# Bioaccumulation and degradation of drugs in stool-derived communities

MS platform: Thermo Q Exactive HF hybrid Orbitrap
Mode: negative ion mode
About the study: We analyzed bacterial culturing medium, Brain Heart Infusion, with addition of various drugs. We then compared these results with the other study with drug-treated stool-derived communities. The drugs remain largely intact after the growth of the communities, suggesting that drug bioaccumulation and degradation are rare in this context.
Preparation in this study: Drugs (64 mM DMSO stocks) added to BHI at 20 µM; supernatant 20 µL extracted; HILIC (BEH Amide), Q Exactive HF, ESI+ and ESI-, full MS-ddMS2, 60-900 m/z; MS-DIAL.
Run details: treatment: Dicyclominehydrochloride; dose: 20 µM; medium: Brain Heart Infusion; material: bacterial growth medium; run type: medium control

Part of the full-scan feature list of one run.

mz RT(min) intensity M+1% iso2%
779.293 0.91 1.9e5 - -
386.193 0.91 1.5e5 - -
331.115 0.91 1.5e6 20 -
202.072 0.91 7.6e5 - -
271.095 0.91 4.5e5 - -
206.941 0.91 4.0e5 - -
171.946 0.91 3.8e5 - -
209.000 0.91 2.6e5 - -
264.037 0.91 2.0e5 - -
186.040 0.92 1.0e6 - -
158.045 0.92 8.3e5 - -
263.104 0.92 5.2e5 26 -
157.011 0.92 4.7e5 - -
140.035 0.92 4.4e5 - -
79.956 0.92 3.3e5 - -
161.026 0.92 2.1e5 - -
115.020 0.93 1.4e6 - -
181.050 0.93 1.2e6 - -
190.076 0.93 7.4e5 - -
287.125 0.93 6.3e5 - -
385.071 0.93 4.9e5 - -
362.136 0.93 4.9e5 - -
273.092 0.93 2.6e5 - -
253.093 0.93 2.1e5 - -
444.199 0.93 2.1e5 - -
274.130 0.93 1.9e5 - -
232.975 0.93 1.1e6 - -
353.135 0.93 1.1e6 13 -
160.061 0.93 4.9e5 - -
135.026 0.93 4.8e5 - -
99.925 0.93 4.8e5 - -
363.141 0.93 4.3e5 - -
80.964 0.93 4.1e5 - -
247.099 0.93 3.9e5 - -
128.071 0.93 3.0e5 - -
269.114 0.93 2.9e5 - -
144.959 0.93 2.7e5 - -
198.023 0.93 2.7e5 - -
170.082 0.93 1.9e5 - -
316.121 0.94 1.4e6 - -
172.061 0.94 1.3e6 - -
201.038 0.94 1.2e6 - -
330.167 0.94 1.1e6 16 -
460.231 0.94 7.3e5 - -
332.096 0.94 6.4e5 - -
316.151 0.94 5.7e5 - -
156.030 0.94 5.6e5 - -
245.984 0.94 5.6e5 - -
241.011 0.94 5.5e5 - -
415.220 0.94 4.9e5 - -
79.956 0.94 3.9e5 - -
114.024 0.94 3.9e5 - -
146.082 0.94 3.6e5 - -
438.218 0.94 3.6e5 - -
278.981 0.94 3.6e5 - -
350.136 0.94 3.5e5 - -
231.967 0.94 3.4e5 - -
181.017 0.94 3.1e5 - -
227.103 0.94 2.3e5 - -
61.987 0.95 1.2e6 - -
87.008 0.95 1.1e6 - -
281.099 0.95 1.1e6 - -
254.080 0.95 1.0e6 - -
366.177 0.95 9.2e5 - -
94.994 0.95 6.3e5 - -
308.135 0.95 6.3e5 - -
244.968 0.95 5.8e5 - -
245.084 0.95 5.5e5 - -
302.065 0.95 5.2e5 - -
395.149 0.95 3.6e5 - -
122.975 0.95 3.6e5 - -
323.007 0.95 3.4e5 - -
92.995 0.95 3.2e5 - -
341.088 0.95 2.9e5 - -
191.014 0.95 2.9e5 - -
274.120 0.95 2.7e5 - -
276.055 0.95 2.5e5 - -
186.045 0.95 1.5e6 - -
179.056 0.95 1.4e6 - -
173.045 0.95 1.1e6 - -
89.260 0.95 9.2e5 - -
88.788 0.95 8.4e5 - -
263.125 0.95 7.7e5 - -
290.034 0.95 7.0e5 - -
176.997 0.95 6.6e5 - -
159.029 0.95 5.8e5 - -
408.168 0.95 5.2e5 - -
71.013 0.95 5.1e5 - -
223.020 0.95 3.9e5 - -
130.992 0.95 3.9e5 - -
318.137 0.95 3.8e5 - -
255.026 0.95 3.7e5 - -
315.125 0.95 3.4e5 - -
305.023 0.95 3.3e5 - -
260.970 0.96 1.2e6 - -
117.375 0.96 8.7e5 - -
89.260 0.96 7.2e5 - -
229.033 0.96 5.8e5 - -
265.093 0.96 3.5e5 - -
381.129 0.96 3.4e5 - -
358.112 0.96 3.0e5 - -
298.177 0.96 2.8e5 - -
152.986 0.97 4.1e5 - -
232.028 0.97 3.4e5 - -
98.024 0.97 7.9e5 - -
215.103 0.97 2.7e5 - -
165.022 0.98 6.2e5 - -
472.230 0.98 5.2e5 - -
313.102 0.98 3.4e5 - -
185.006 0.98 2.8e5 - -
135.970 0.99 7.7e5 - -
104.949 0.99 2.0e5 - -
231.012 0.99 9.4e5 - -
235.046 0.99 8.4e5 - -
220.065 0.99 6.6e5 - -
392.204 0.99 5.7e5 - -
273.017 0.99 5.1e5 - -
259.001 0.99 3.8e5 - -
182.118 0.99 3.5e5 - -
287.958 0.99 3.2e5 - -
344.154 0.99 2.2e5 - -
116.664 1.00 1.1e6 - -
117.375 1.00 1.1e6 - -
273.002 1.00 5.1e5 - -
390.180 1.00 5.1e5 - -
236.088 1.00 3.9e5 - -
96.959 1.00 2.7e5 - -
104.034 1.00 2.6e5 - -
269.114 1.00 2.3e5 - -
354.203 1.01 1.3e6 18 -
216.944 1.01 1.3e6 - -
347.194 1.01 7.0e5 - -
341.088 1.01 5.4e5 - -
502.288 1.01 4.3e5 - -
260.023 1.01 4.0e5 - -
244.119 1.01 3.1e5 - -
409.246 1.02 1.1e6 29 -
257.947 1.02 5.5e5 - -
345.094 1.02 3.2e5 - -
209.069 1.02 4.6e5 - -
114.055 1.02 3.6e5 - -
269.034 1.02 2.6e5 - -
137.035 1.02 1.6e5 - -
263.044 1.03 2.6e5 - -
80.964 1.03 2.3e5 - -
138.019 1.03 1.7e5 - -
271.963 1.04 3.7e5 - -
100.003 1.04 2.3e5 - -
99.925 1.04 2.1e5 - -
152.996 1.04 2.1e5 - -
226.072 1.05 1.3e6 14 -
399.189 1.05 9.8e5 - -
128.931 1.05 7.1e5 - -
397.033 1.05 3.4e5 - -
426.244 1.05 3.2e5 - -
187.941 1.05 2.9e5 - -
453.163 1.05 1.9e5 - -
233.066 1.05 1.7e5 - -
377.103 1.05 1.7e5 - -
233.084 1.05 1.6e5 - -
130.113 1.05 1.5e5 - -
343.151 1.06 1.1e6 - -
215.103 1.06 6.5e5 - -
152.035 1.06 6.4e5 - -
273.073 1.06 5.9e5 - -
191.014 1.06 2.2e5 - -
131.071 1.06 2.1e5 - -
466.231 1.06 2.1e5 - -
272.162 1.06 1.9e5 - -
143.034 1.06 1.6e5 - -
287.033 1.06 1.5e5 - -
333.018 1.06 1.3e5 - -
274.093 1.06 1.3e5 - -
317.006 1.06 1.4e5 - -
425.241 1.07 1.1e6 - -
501.200 1.07 7.2e5 24 -
470.172 1.07 5.7e5 - -
365.097 1.07 4.0e5 - -
473.166 1.07 3.0e5 - -
315.120 1.07 3.0e5 - -
153.066 1.07 2.5e5 - -
566.283 1.07 2.1e5 - -
240.017 1.07 2.1e5 - -
535.187 1.07 2.1e5 - -
189.076 1.07 1.5e5 - -
117.040 1.08 1.5e6 - -
212.104 1.08 7.5e5 - -
121.029 1.08 4.0e5 - -
165.066 1.08 3.7e5 - -
507.153 1.08 1.8e5 - -
438.200 1.08 1.4e5 - -
181.098 1.08 5.8e5 - -
193.995 1.08 2.4e5 - -
439.256 1.08 1.7e5 - -
372.214 1.08 1.3e5 - -
519.159 1.09 7.4e5 27 -
226.085 1.09 4.8e5 - -
325.013 1.09 4.3e5 - -
428.167 1.09 2.0e5 - -
244.076 1.10 1.4e6 - -
